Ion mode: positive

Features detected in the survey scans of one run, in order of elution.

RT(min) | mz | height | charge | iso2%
15.42 | 440.345 | 1.2e2 | - | -
15.42 | 478.424 | 1.1e2 | - | -
15.42 | 580.560 | 1.1e2 | - | -
15.42 | 540.530 | 1.1e2 | - | -
15.42 | 497.472 | 1.0e2 | - | -
15.42 | 567.548 | 7.1e1 | - | -
15.42 | 647.599 | 4.7e1 | - | -
15.42 | 457.335 | 4.5e1 | - | -
15.42 | 428.402 | 3.7e1 | - | -
15.42 | 244.884 | 3.5e1 | - | -
15.42 | 643.575 | 3.2e1 | - | -
15.42 | 542.433 | 1.2e2 | - | -
15.42 | 588.530 | 1.2e2 | - | -
15.42 | 539.515 | 8.7e1 | - | -
15.42 | 515.411 | 6.1e1 | - | -
15.42 | 617.550 | 5.6e1 | - | -
15.42 | 357.249 | 5.5e1 | - | -
15.42 | 338.331 | 4.3e1 | - | -
15.42 | 703.518 | 4.2e1 | - | -
15.42 | 631.584 | 4.1e1 | - | -
15.42 | 446.340 | 4.1e1 | - | -
15.43 | 547.483 | 8.6e1 | - | -
15.43 | 540.423 | 7.8e1 | - | -
15.43 | 502.412 | 7.6e1 | - | -
15.43 | 465.403 | 7.1e1 | - | -
15.43 | 425.358 | 5.4e1 | - | -
15.43 | 635.612 | 5.1e1 | - | -
15.43 | 460.368 | 4.0e1 | - | -
15.43 | 339.263 | 3.4e1 | - | -
15.44 | 577.523 | 8.6e1 | - | -
15.44 | 571.465 | 8.0e1 | - | -
15.44 | 557.448 | 6.4e1 | - | -
15.44 | 613.535 | 4.7e1 | - | -
15.44 | 575.390 | 3.4e1 | - | -
15.44 | 486.488 | 3.4e1 | - | -
15.45 | 556.452 | 1.2e2 | - | -
15.45 | 529.415 | 1.0e2 | - | -
15.45 | 561.504 | 8.8e1 | - | -
15.45 | 596.586 | 8.2e1 | - | -
15.45 | 579.540 | 7.9e1 | - | -
15.45 | 513.503 | 6.0e1 | - | -
15.45 | 569.550 | 4.9e1 | - | -
15.45 | 217.103 | 3.4e1 | - | -
15.46 | 540.525 | 1.2e2 | - | -
15.46 | 549.496 | 1.1e2 | - | -
15.46 | 618.574 | 1.0e2 | - | -
15.46 | 598.498 | 9.1e1 | - | -
15.46 | 585.474 | 7.4e1 | - | -
15.46 | 142.991 | 6.6e1 | - | -
15.46 | 408.352 | 6.3e1 | - | -
15.46 | 746.543 | 6.2e1 | 1 | -
15.46 | 514.510 | 4.7e1 | - | -
15.46 | 394.338 | 4.6e1 | - | -
15.46 | 790.554 | 4.3e1 | - | -
15.46 | 302.891 | 3.9e1 | - | -
15.46 | 774.542 | 3.1e1 | - | -
15.47 | 640.566 | 7.1e1 | - | -
15.47 | 453.398 | 6.5e1 | - | -
15.47 | 380.320 | 6.5e1 | 1 | -
15.47 | 559.467 | 6.2e1 | - | -
15.47 | 674.627 | 5.7e1 | - | -
15.47 | 686.629 | 4.7e1 | - | -
15.47 | 647.606 | 4.1e1 | - | -
15.48 | 452.390 | 1.2e2 | - | -
15.48 | 519.446 | 7.4e1 | - | -
15.48 | 662.624 | 6.8e1 | - | -
15.48 | 391.283 | 5.7e1 | - | -
15.48 | 542.553 | 4.5e1 | - | -
15.48 | 626.539 | 4.5e1 | - | -
15.48 | 627.514 | 3.8e1 | - | -
15.48 | 556.443 | 1.2e2 | - | -
15.48 | 604.560 | 1.2e2 | - | -
15.48 | 537.502 | 1.2e2 | - | -
15.48 | 624.615 | 7.4e1 | - | -
15.48 | 656.574 | 7.3e1 | - | -
15.48 | 435.357 | 6.5e1 | - | -
15.48 | 587.507 | 6.5e1 | - | -
15.48 | 613.524 | 5.7e1 | - | -
15.48 | 439.382 | 5.0e1 | - | -
15.48 | 291.250 | 4.7e1 | - | -
15.48 | 678.221 | 4.1e1 | - | -
15.48 | 352.298 | 3.2e1 | - | -
15.49 | 454.361 | 8.7e1 | - | -
15.49 | 527.514 | 6.7e1 | - | -
15.49 | 421.336 | 4.6e1 | - | -
15.49 | 716.541 | 4.5e1 | - | -
15.49 | 273.164 | 4.4e1 | - | -
15.49 | 690.651 | 4.2e1 | - | -
15.49 | 671.573 | 4.0e1 | - | -
15.50 | 436.369 | 6.3e1 | - | -
15.50 | 616.446 | 5.7e1 | - | -
15.50 | 447.352 | 5.4e1 | - | -
15.51 | 635.600 | 6.5e1 | - | -
15.51 | 609.592 | 6.4e1 | - | -
15.51 | 499.489 | 5.9e1 | - | -
15.51 | 141.959 | 5.7e1 | - | -
15.51 | 662.636 | 5.5e1 | - | -
15.51 | 411.349 | 5.0e1 | - | -
15.51 | 256.907 | 5.0e1 | - | -
15.51 | 569.562 | 4.6e1 | - | -
